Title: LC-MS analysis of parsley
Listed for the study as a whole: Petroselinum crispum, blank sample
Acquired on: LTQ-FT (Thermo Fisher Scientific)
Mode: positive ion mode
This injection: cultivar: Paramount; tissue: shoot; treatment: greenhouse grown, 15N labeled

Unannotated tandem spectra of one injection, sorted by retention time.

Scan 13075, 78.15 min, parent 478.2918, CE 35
strong (>30%): 337.396
medium (5-30%): 460.341
weak (<5%): 228.220 232.972 240.138 261.040 271.082 274.269 323.060 324.269 380.334 403.247 412.056 420.277 434.275 435.520 441.777 461.354

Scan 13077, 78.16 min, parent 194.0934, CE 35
strong (>30%): 132.992 162.980 164.957 179.046
medium (5-30%): 115.977 130.038 131.028 132.068 133.993 144.093 147.064 161.034 162.013 177.039
weak (<5%): 102.009 118.952 151.113 175.015

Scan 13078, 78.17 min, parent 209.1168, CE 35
strong (>30%): 168.028 169.034 182.148 195.049
medium (5-30%): 178.022 179.058 181.024 194.002
weak (<5%): 121.053 122.103 149.042 150.093 152.002 153.040 162.069 163.078 177.064 180.030

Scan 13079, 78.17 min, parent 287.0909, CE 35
strong (>30%): 202.984
medium (5-30%): 202.075
weak (<5%): 201.007 215.087

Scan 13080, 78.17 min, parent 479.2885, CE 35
strong (>30%): 339.393
medium (5-30%): 337.259 463.187

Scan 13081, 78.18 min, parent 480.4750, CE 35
strong (>30%): 338.291
medium (5-30%): 337.492
weak (<5%): 462.213

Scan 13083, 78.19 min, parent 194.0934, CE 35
strong (>30%): 132.964 147.008 162.134 162.999 164.956 179.003
medium (5-30%): 115.972 129.954 131.026 134.079 144.079 160.993 177.033
weak (<5%): 101.976 118.938 151.075 157.990 175.079

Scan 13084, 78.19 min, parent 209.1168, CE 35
strong (>30%): 168.012 168.992 195.064
medium (5-30%): 178.058 180.985 182.100 194.176
weak (<5%): 121.100 122.060 146.026 150.075 152.033 162.049 163.092 177.072 179.128

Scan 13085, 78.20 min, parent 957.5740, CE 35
strong (>30%): 337.300 479.139
medium (5-30%): 444.907 485.178 491.310 780.994 793.026
weak (<5%): 393.163 557.368 705.669 741.449 795.410 867.169 895.343

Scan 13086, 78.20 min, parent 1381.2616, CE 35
strong (>30%): 987.393 1246.070 1247.297 1280.163 1340.998

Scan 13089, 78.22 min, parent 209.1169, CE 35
strong (>30%): 167.941 168.969 182.006 195.078
medium (5-30%): 178.043 179.046 181.188 194.074
weak (<5%): 121.001 121.948 145.989 147.160 150.094 152.029 162.071 163.162 177.132 180.160

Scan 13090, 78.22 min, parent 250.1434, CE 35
strong (>30%): 233.082
medium (5-30%): 116.909 120.856 123.046 138.968 149.136 175.105 181.134 193.143 195.146 205.038 209.086 215.080 221.215 223.001 236.184
weak (<5%): 163.185 216.187

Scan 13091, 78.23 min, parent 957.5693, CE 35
strong (>30%): 337.418 479.033
medium (5-30%): 383.190 523.165 631.368 775.325 795.429 846.088 869.581 871.558 884.644 895.499 918.136
weak (<5%): 311.224 605.407 643.280 733.327 758.991

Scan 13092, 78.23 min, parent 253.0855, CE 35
strong (>30%): 150.953
medium (5-30%): 128.946 197.241 225.137 235.187 238.037
weak (<5%): 103.079 122.980 141.043 152.105 167.143 169.101 179.037 183.181 184.977 211.163 234.144 239.025

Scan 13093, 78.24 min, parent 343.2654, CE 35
strong (>30%): 325.283
medium (5-30%): 324.651
weak (<5%): 123.007 247.301 283.278 297.231 301.076 307.325 315.358

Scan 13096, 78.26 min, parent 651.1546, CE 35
strong (>30%): 271.091 519.159
weak (<5%): 313.120 403.172 432.974 475.188 501.086 565.087 633.108

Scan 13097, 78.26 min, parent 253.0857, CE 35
strong (>30%): 150.907
medium (5-30%): 128.958 197.143 225.166 235.185 238.080 239.198
weak (<5%): 103.018 152.017 167.123 169.024 179.004 183.067 185.062 207.167 209.099 210.155 211.256

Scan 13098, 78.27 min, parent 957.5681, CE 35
strong (>30%): 479.053 795.585
medium (5-30%): 337.304 423.219 451.324 517.161 553.289 673.697 869.652 911.507 939.579
weak (<5%): 338.286 628.525 741.394 819.738

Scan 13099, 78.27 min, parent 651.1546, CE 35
strong (>30%): 271.019 272.028 519.076 520.120
medium (5-30%): 476.174 566.114
weak (<5%): 313.172 371.144 404.291 421.201 433.435 434.253 475.193 502.133 607.057 608.327 633.357 634.302

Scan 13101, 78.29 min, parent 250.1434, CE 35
strong (>30%): 205.025 209.024 233.077
medium (5-30%): 90.922 106.908 121.027 123.105 175.049 183.041 186.857 193.080 195.055 207.051 215.108 222.092 223.206 229.163 230.092

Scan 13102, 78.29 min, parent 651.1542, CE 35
strong (>30%): 271.031 519.078
medium (5-30%): 433.127
weak (<5%): 403.170 475.098 565.014 633.251

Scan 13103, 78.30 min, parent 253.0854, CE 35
strong (>30%): 150.997
medium (5-30%): 129.012 167.127 196.995 225.134 235.159 238.069
weak (<5%): 105.071 123.099 130.040 152.071 165.085 179.124 183.131 185.091 207.204 211.178 217.221

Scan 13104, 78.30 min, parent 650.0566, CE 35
strong (>30%): 271.170 549.380 613.183 631.402
medium (5-30%): 253.180 347.423 441.134 447.506 483.361 501.231 511.520 513.245 567.555 589.481 591.654 603.499 616.211 620.620

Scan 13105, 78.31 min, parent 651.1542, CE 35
strong (>30%): 271.037 272.125 520.102
medium (5-30%): 434.153 519.122 566.278
weak (<5%): 327.139 403.198 404.151 433.196 475.259 476.231 482.994 502.239 565.398 605.190 633.563 634.457

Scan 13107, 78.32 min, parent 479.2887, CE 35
strong (>30%): 337.264
weak (<5%): 461.268

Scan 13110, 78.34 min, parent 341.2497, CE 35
strong (>30%): 323.184
medium (5-30%): 148.985 177.022 191.015 243.149 247.231
weak (<5%): 121.011 135.068 146.987 175.124 217.117 241.147 245.095 267.301 283.195 285.080 299.058 305.257

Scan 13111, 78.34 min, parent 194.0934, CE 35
strong (>30%): 133.997 148.065 161.977 163.036 164.063 165.998 180.090
medium (5-30%): 117.074 130.996 132.003 133.021 135.068 137.969 145.057 147.030 165.033 178.136 179.020

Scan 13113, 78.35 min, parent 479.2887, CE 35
strong (>30%): 337.279
weak (<5%): 461.197

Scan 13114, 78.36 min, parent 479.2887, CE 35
strong (>30%): 338.293
medium (5-30%): 337.450 462.285

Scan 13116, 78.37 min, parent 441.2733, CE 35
strong (>30%): 299.370 423.200
medium (5-30%): 381.044
weak (<5%): 253.085 269.230 293.243 300.307 325.257 343.240 365.105 367.405 368.105 381.656 383.303 395.228 399.082 404.118 405.372

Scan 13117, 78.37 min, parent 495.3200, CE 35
strong (>30%): 185.014 477.316
weak (<5%): 301.136 309.159 323.217 449.059 480.355

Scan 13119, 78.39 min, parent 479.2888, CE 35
strong (>30%): 337.255
weak (<5%): 461.324

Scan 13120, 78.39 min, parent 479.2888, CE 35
strong (>30%): 338.291
medium (5-30%): 462.262

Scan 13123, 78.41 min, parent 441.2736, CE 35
strong (>30%): 299.245 423.231
weak (<5%): 199.121 211.205 239.135 255.264 259.262 339.258 341.054 353.156 368.120 379.078 381.328 383.408 395.437 398.203 405.164

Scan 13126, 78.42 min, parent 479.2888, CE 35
strong (>30%): 338.342
medium (5-30%): 337.391 462.231
weak (<5%): 339.444

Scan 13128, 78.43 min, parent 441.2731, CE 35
strong (>30%): 299.331 423.131
weak (<5%): 221.233 237.194 269.274 271.252 283.157 315.098 353.004 378.931 379.913 381.177 383.312 394.739 411.184 412.091 431.818

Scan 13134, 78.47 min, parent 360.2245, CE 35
strong (>30%): 341.364
medium (5-30%): 315.345 342.326
weak (<5%): 101.929 106.017 108.892 122.118 177.223 178.125 191.998 204.139 208.018 256.098 260.196 297.318 304.372 324.220 343.285

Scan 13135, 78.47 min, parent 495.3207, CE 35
strong (>30%): 184.946 477.359
weak (<5%): 453.817

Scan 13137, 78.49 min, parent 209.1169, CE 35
strong (>30%): 167.981 194.035
medium (5-30%): 177.067 181.017
weak (<5%): 120.966 149.013 177.976

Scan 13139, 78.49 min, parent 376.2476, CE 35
strong (>30%): 358.128
medium (5-30%): 119.941 123.968 132.953 138.945 171.031 255.262 280.118 293.105 300.186 314.681 315.949 319.048 329.141 332.361 333.355 347.765 359.261

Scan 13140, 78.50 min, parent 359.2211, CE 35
strong (>30%): 342.402
medium (5-30%): 105.995 148.992 177.122 190.165 260.231 285.319 298.228 304.043 312.317 324.222 340.103 343.258
weak (<5%): 224.210 246.002 266.263 297.140 333.359

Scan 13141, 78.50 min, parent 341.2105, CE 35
strong (>30%): 149.001 243.196 244.225 324.240
medium (5-30%): 150.057 175.046 177.134 178.042 191.086 192.115 218.178 242.246 282.277 285.163 286.161
weak (<5%): 217.132 258.220 268.197

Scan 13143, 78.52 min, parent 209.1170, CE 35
strong (>30%): 168.002 194.059
medium (5-30%): 177.030 181.117
weak (<5%): 121.029 149.020 178.055

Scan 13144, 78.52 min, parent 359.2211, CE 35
strong (>30%): 341.394 342.342
medium (5-30%): 260.097 324.258
weak (<5%): 164.091 177.125 178.079 190.148 236.254 246.219 258.952 264.981 296.942 300.354 304.190 313.224 314.967 343.294

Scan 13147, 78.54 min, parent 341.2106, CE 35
strong (>30%): 148.999 243.172 244.189 324.251
medium (5-30%): 150.069 177.068 178.071 191.187 192.010 218.133 268.247 282.224 285.280 286.190 323.247
weak (<5%): 174.976 217.178 258.249

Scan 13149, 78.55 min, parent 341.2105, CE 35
strong (>30%): 243.165 244.198 324.222
medium (5-30%): 149.063 150.104 177.143 178.081 191.060 192.101 286.071 314.384 323.163
weak (<5%): 175.066 217.156 218.168 258.190 268.211 282.105

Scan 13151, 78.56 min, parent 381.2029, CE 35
strong (>30%): 245.190 363.271
medium (5-30%): 243.212 257.244 297.248 323.317 325.277 362.291 364.316
weak (<5%): 189.080 240.246 294.011 298.285 303.306 312.140 318.324 351.406 353.317

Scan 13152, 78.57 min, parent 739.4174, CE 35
strong (>30%): 381.337 503.238 609.194 721.180
medium (5-30%): 251.286 391.311 464.979 467.314 487.318 495.483 523.462 579.655 647.705 679.728 681.485 685.569 694.373 695.238

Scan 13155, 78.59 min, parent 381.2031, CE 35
strong (>30%): 245.199 363.195
medium (5-30%): 243.073 297.167 303.068 323.177
weak (<5%): 147.007 176.134 237.137 244.306 264.877 271.063 276.946 279.221 281.279 303.844 318.860 365.398

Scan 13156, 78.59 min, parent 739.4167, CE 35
strong (>30%): 223.095 521.281 623.620 720.912 721.594
medium (5-30%): 363.228 365.120 381.259 394.845 403.178 475.113 511.263 606.912 661.394 665.457 684.095 711.437 715.723

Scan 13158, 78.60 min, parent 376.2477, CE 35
strong (>30%): 287.103 315.344 319.194 358.361 359.319
medium (5-30%): 215.209 216.917 223.152 245.036 296.220 317.276 320.985 331.302 333.404 337.909 340.813 345.291 349.157

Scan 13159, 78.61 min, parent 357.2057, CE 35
strong (>30%): 186.953 213.150 228.220 255.012 282.224 296.334 297.787 300.979 313.202 315.047 329.313
medium (5-30%): 172.967 201.224 242.161 245.095 275.160 287.253 311.337

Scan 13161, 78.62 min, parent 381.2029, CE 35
strong (>30%): 245.117 363.363
medium (5-30%): 243.285 297.014 362.680 364.297
weak (<5%): 136.870 173.129 221.049 222.998 257.018 287.159 290.076 298.308 321.210 322.925 351.069 367.208

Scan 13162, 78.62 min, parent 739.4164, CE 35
strong (>30%): 357.147 381.134 389.246 414.320 607.227 611.523 619.535 627.856 654.939 720.314 721.315
medium (5-30%): 273.157 412.986 504.883 591.250 639.875 679.455 681.503

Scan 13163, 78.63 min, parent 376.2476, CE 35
strong (>30%): 315.288 359.156
medium (5-30%): 155.097 215.094 241.137 249.199 257.066 270.297 277.213 309.322 320.995 331.215 341.362 347.310 349.323 350.288 360.217 368.291

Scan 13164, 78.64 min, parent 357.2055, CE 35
strong (>30%): 338.395 339.281
medium (5-30%): 176.912 310.848 314.261 329.223
weak (<5%): 162.958 170.977 173.009 193.169 197.101 245.274 255.204 257.232 266.853 276.237 285.257 328.008

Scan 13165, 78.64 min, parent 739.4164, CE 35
strong (>30%): 444.172 592.051 680.607 722.609
medium (5-30%): 309.380 313.273 349.396 363.055 382.351 447.454 481.911 551.726 560.586 593.417 638.442 656.425 684.302 721.344

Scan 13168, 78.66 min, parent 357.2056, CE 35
strong (>30%): 339.352
medium (5-30%): 149.079 205.217 207.124 219.247 256.255 266.887 268.142 269.186 287.124 294.362 299.097 301.220 312.383 313.104 314.308 315.332 328.176

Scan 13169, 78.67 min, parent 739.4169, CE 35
strong (>30%): 376.143 393.954 450.992 642.718 685.150 687.287 722.310
medium (5-30%): 221.819 309.387 375.315 382.276 540.396 566.495 574.076 577.743 620.842 628.149 712.459

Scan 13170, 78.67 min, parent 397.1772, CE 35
strong (>30%): 378.664 379.295
medium (5-30%): 257.074 258.075
weak (<5%): 146.811 174.970 239.232 241.264 279.753 303.318 313.234 315.180 337.193 339.266 351.193 353.258 365.190 369.185

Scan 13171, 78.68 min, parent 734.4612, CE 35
strong (>30%): 239.216 257.152 397.258 410.455 422.109 454.367 491.458 500.459 507.371 532.365 551.598 552.588 569.539 580.331 582.262 641.315 690.436 716.525

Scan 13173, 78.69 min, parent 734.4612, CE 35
strong (>30%): 222.017 413.258 414.934 451.135 529.216 535.033 549.383 600.244 663.160 688.844 700.429 715.511 716.430
medium (5-30%): 314.995 501.047 538.429 604.124 719.657

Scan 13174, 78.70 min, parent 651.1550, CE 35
strong (>30%): 271.106 519.058
medium (5-30%): 565.134
weak (<5%): 403.213 433.119 475.148 501.070 633.271

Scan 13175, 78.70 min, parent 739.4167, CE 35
strong (>30%): 270.980 325.080 395.267 542.266 567.513 657.536 681.119 682.405 704.095 722.163 722.870 723.498
medium (5-30%): 375.237 414.765 487.386 512.298 686.338 697.145

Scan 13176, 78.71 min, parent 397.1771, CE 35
strong (>30%): 379.267
medium (5-30%): 209.056 257.225 267.125 282.897 351.401 361.428 368.319
weak (<5%): 134.986 214.763 244.889 261.172 275.044 337.323 353.186 369.176 388.191 394.845

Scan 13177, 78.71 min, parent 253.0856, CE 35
strong (>30%): 150.929
medium (5-30%): 128.963 166.976 197.100 211.023 225.060 235.120 238.173
weak (<5%): 152.073 169.000 178.915 182.192 185.069 207.067 217.108 224.160 239.203 251.119

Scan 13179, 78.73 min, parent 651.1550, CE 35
strong (>30%): 270.995 519.043
medium (5-30%): 565.137
weak (<5%): 403.063 433.109 475.149 501.188 633.221

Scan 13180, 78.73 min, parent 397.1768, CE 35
strong (>30%): 379.241
medium (5-30%): 257.132 361.052 378.357
weak (<5%): 152.824 162.992 165.128 181.110 204.984 253.083 282.257 286.965 335.304 340.910 351.005 353.151 368.233 369.237

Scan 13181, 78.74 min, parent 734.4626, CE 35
strong (>30%): 243.010 350.149 391.459 397.118 464.547 504.036 526.179 566.276 582.725 583.419 635.625 643.562 650.958 676.266 677.873 681.467 715.435
medium (5-30%): 642.459

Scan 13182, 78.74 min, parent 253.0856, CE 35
strong (>30%): 151.029 238.136
medium (5-30%): 128.999 185.183 196.916 225.146 234.925
weak (<5%): 105.036 122.889 154.136 166.984 169.177 179.087 180.999 207.218 210.057 211.111 224.056

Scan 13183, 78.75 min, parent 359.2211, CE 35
strong (>30%): 325.300 343.197
medium (5-30%): 177.064 260.823 284.727 315.229 317.216 333.086 342.380 346.094
weak (<5%): 225.236 245.128 270.946 273.268 280.153 303.311 304.941 352.888

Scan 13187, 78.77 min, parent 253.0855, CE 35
strong (>30%): 151.001
medium (5-30%): 129.069 185.132 197.158 225.003 235.112 238.146
weak (<5%): 102.965 152.041 167.041 169.088 179.169 182.898 194.012 207.030 211.119 234.138 238.967

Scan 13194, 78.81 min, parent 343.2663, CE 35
strong (>30%): 325.274
medium (5-30%): 149.004 150.047 244.161 245.208 314.346 315.340 324.657
weak (<5%): 109.125 122.988 151.111 191.088 192.152 282.172 283.176 287.151 307.120 323.210

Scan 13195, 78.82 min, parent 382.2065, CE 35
strong (>30%): 245.277 246.269 364.267
medium (5-30%): 148.887 190.197 206.083 214.036 280.190 296.230 297.991 299.919 324.244 326.255 341.349 354.181 363.256 364.974
weak (<5%): 298.864
